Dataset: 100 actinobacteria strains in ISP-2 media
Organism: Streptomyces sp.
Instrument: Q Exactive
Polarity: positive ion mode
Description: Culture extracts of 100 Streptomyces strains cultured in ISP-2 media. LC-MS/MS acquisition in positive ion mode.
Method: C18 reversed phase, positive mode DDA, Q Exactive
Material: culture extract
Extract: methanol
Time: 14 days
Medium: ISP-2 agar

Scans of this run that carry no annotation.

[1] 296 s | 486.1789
#m/e|abundance
203.0700|3
271.1325|3
281.1169|4
283.1326|5
299.1274|11
307.0633|3
309.1118|3
317.1380|16
327.1224|13
345.1330|100
346.1363|11
363.1435|15
365.1050|4
371.1308|5
389.1412|4
405.1363|21
415.1206|10
433.1312|64
434.1345|8
451.1418|29
452.1449|4
469.1522|3

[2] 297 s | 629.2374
#m/e|abundance
115.0390|27
118.0321|16
136.0428|4
138.0549|8
150.0587|4
170.0811|4
172.0426|4
200.0375|74
201.0408|4
214.0534|5
218.0482|86
219.0525|4
232.0638|67
236.0587|6
250.0744|100
251.0779|6
317.1381|12
345.1333|42
346.1367|4
359.1487|8
363.1438|12
562.1746|4

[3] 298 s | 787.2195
#m/e|abundance
134.0269|3
174.0554|2
185.1646|5
212.0705|2
213.1595|7
214.0862|24
246.0582|7
258.0764|4
290.0478|2
292.0638|100
293.0673|8
312.9277|2
312.9415|3
312.9560|2
317.1388|4
324.0350|3
345.1330|17
347.1068|3
363.1431|3
636.1904|26
637.1940|4
654.1985|11

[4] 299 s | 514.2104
#m/e|abundance
101.0597|6
117.0368|15
271.1329|3
289.1434|3
299.1277|8
317.1382|27
318.1417|3
327.1226|8
345.1333|100
346.1366|12
361.1103|8
363.1438|32
364.1471|5
379.1209|58
380.1245|7
397.1316|19
398.1346|3
461.1264|5
461.1628|7
479.1378|22
479.1729|4
480.1407|5

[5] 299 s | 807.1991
#m/e|abundance
317.1389|2
345.1331|3
443.0479|9
445.0636|100
446.0668|12
789.1896|5
807.1998|46

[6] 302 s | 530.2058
#m/e|abundance
271.1328|3
273.1483|3
299.1274|8
301.1432|3
317.1381|24
318.1415|4
327.1220|6
331.1538|6
345.1332|100
346.1367|13
359.1487|34
360.1517|6
363.1438|31
364.1472|6
377.1592|4
379.1209|15
380.1236|3
393.1364|3
449.1631|5
477.1580|10
489.1541|4
495.1685|8

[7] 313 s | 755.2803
#m/e|abundance
136.0617|4
250.0933|34
268.1037|3
462.2042|8
488.1836|11
506.1934|100
507.1963|12
522.2470|3
602.2147|16
603.2169|2
620.2258|7
755.2795|9

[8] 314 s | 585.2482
#m/e|abundance
118.0320|12
126.0913|3
136.0426|19
172.0966|3
188.0739|40
189.0774|3
206.0845|55
207.0879|3
289.1433|2
299.1277|4
317.1382|20
318.1417|2
345.1332|100
346.1366|14
363.1437|31
364.1470|4
480.1685|8
550.2101|3

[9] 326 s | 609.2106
#m/e|abundance
106.0651|18
150.0550|40
186.0583|10
212.0376|7
289.1438|3
299.1273|4
317.1382|15
318.1411|2
327.1225|3
345.1333|100
346.1367|13
363.1439|16
364.1475|2
510.1578|4

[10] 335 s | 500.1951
#m/e|abundance
281.1172|2
289.1432|3
299.1276|6
317.1383|23
318.1419|3
327.1227|4
345.1332|100
346.1365|13
363.1437|29
364.1470|4
419.1519|3
433.1314|6
447.1477|3
465.1581|2

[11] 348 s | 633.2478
#m/e|abundance
118.0320|37
123.0804|3
136.0427|33
174.0913|14
208.0789|2
220.0963|6
236.0739|72
237.0775|4
254.0844|93
255.0880|7
289.1434|3
299.1275|4
317.1382|19
318.1423|2
345.1332|100
346.1366|11
363.1436|22
364.1457|3
480.1683|18
481.1709|4
598.2111|6

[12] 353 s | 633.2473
#m/e|abundance
118.0321|23
120.0807|10
136.0427|19
166.0863|13
174.0913|6
208.0790|22
220.0967|3
236.0739|48
237.0773|3
254.0845|100
255.0879|7
289.1431|3
299.1276|5
317.1382|24
318.1416|3
345.1332|96
346.1365|12
363.1437|27
364.1473|3
480.1688|5
552.2046|6
598.2108|3

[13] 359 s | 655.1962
#m/e|abundance
144.0444|100
145.0477|4
146.0599|4
158.0450|6
174.0552|7
233.0919|4
251.1024|9
275.0484|78
276.0519|6
281.1170|4
289.1442|6
299.1278|9
309.1118|4
317.1382|34
327.1228|8
327.2897|7
328.2925|14
345.1332|81
346.1368|9
363.1435|14
379.1208|5
420.1479|4

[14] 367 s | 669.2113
#m/e|abundance
144.0444|100
145.0477|5
271.1332|2
289.0641|47
289.1436|4
290.0673|4
299.1273|6
307.0747|6
317.1382|24
318.1418|3
327.1226|2
327.2898|5
345.1333|56
346.1365|7
363.1436|11

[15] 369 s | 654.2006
#m/e|abundance
123.0804|2
155.0103|5
212.0704|3
214.0860|3
246.0582|4
258.0759|5
274.0536|3
291.0024|3
292.0637|100
293.0670|7
317.1382|4
327.2893|52
328.2927|18
345.1333|16
636.1898|19
637.1932|4
654.2006|3

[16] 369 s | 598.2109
#m/e|abundance
184.0757|4
218.0634|2
236.0740|100
237.0775|7
299.1282|2
309.1120|3
317.1382|4
327.1226|3
345.1333|42
346.1365|5
580.2001|19
581.2026|6

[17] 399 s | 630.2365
#m/e|abundance
120.0808|43
121.0841|3
180.1018|41
208.0791|100
209.0829|6
236.0740|40
237.0776|3
268.1001|58
269.1034|5
289.1440|2
299.1277|4
317.1383|16
345.1333|24
346.1369|3
363.1438|5
552.2047|7
553.2086|2

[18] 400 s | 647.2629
#m/e|abundance
120.0807|28
180.1019|27
208.0790|67
209.0826|4
236.0739|47
237.0773|3
268.1001|100
269.1036|7
299.1277|2
317.1383|10
345.1332|29
346.1370|3
363.1436|9
552.2043|12
553.2087|2

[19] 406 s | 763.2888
#m/e|abundance
113.0597|3
118.0319|9
120.0808|52
123.0419|2
123.0803|4
136.0427|59
137.0570|2
238.1227|100
239.1259|9
266.1176|56
267.1208|7
299.1284|2
317.1379|12
318.1420|3
345.1334|55
346.1365|8
363.1438|19
364.1469|3
480.1686|25
481.1721|4
498.1790|14
499.1820|2

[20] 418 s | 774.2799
#m/e|abundance
225.1277|5
253.1225|9
269.1170|5
271.1330|10
273.1483|5
281.1177|5
297.1130|6
299.1273|8
315.1226|14
317.1383|24
327.1226|12
343.1178|78
344.1217|8
345.1334|100
346.1368|9
359.0946|5
361.1283|15
363.1438|11
377.1046|5
379.1211|39
573.1937|4
721.2327|11

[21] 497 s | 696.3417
#m/e|abundance
337.0235|2
393.0861|3
469.1172|2
525.1800|30
526.1835|4
581.2430|100
582.2462|17
637.3054|29
638.3087|6

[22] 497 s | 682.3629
#m/e|abundance
109.1012|2
113.0596|2
123.0416|4
123.0804|3
496.2678|2
525.1799|23
526.1828|5
527.1869|6
528.1901|6
529.1886|2
540.4968|3
552.3327|5
581.2429|100
582.2454|18
583.2484|11
584.2516|23
585.2543|7
608.3950|2
637.3054|46
638.3076|9
640.3146|5

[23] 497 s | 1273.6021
#m/e|abundance
393.0869|3
469.1176|3
525.1802|27
526.1833|2
581.2430|100
582.2464|10
637.3057|30
638.3085|4

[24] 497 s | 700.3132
#m/e|abundance
164.0083|3
659.2874|100
660.2906|24
700.3138|18

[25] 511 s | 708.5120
#m/e|abundance
109.1013|3
117.0906|4
121.1011|3
123.0415|4
123.0804|5
123.1167|3
151.1815|2
161.0933|3
294.8425|2
327.2888|4
439.2027|5
470.5560|3
495.2658|67
496.2689|13
551.3282|100
552.3320|19
566.5207|7
567.4974|58
568.5018|12
607.3911|66
608.3933|17
663.4540|19

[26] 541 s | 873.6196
#m/e|abundance
315.1564|4
441.2975|88
442.3014|13
455.3130|100
456.3168|13
482.3228|3
496.3389|3

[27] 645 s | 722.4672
#m/e|abundance
123.0416|1
124.9375|1
167.9797|11
185.9902|5
226.9515|1
287.1958|1
301.2115|2
401.2061|7
402.2103|1
415.2220|3
423.1876|1
444.2482|1
452.2150|1
466.2305|9
467.2343|1
480.2463|3
567.4956|1
580.5381|2
581.5120|8
582.5178|1
679.4266|3
722.4708|100

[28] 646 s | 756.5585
#m/e|abundance
120.9661|49
145.9976|4
158.9641|4
164.0083|100
226.9516|20
227.9554|4
331.2608|2
345.2767|8
362.9266|2
415.2213|5
427.2209|3
441.2374|7
593.5510|45
594.5545|10
614.5191|3
615.4933|15
615.5318|52
616.4960|3
616.5385|14
713.4655|30
714.4691|9
756.5605|3

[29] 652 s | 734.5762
#m/e|abundance
109.1012|9
111.1169|3
123.1167|5
137.1324|3
239.2366|5
282.2786|2
339.2895|2
592.5383|5
593.5117|19
593.5496|100
594.5145|6
594.5533|20
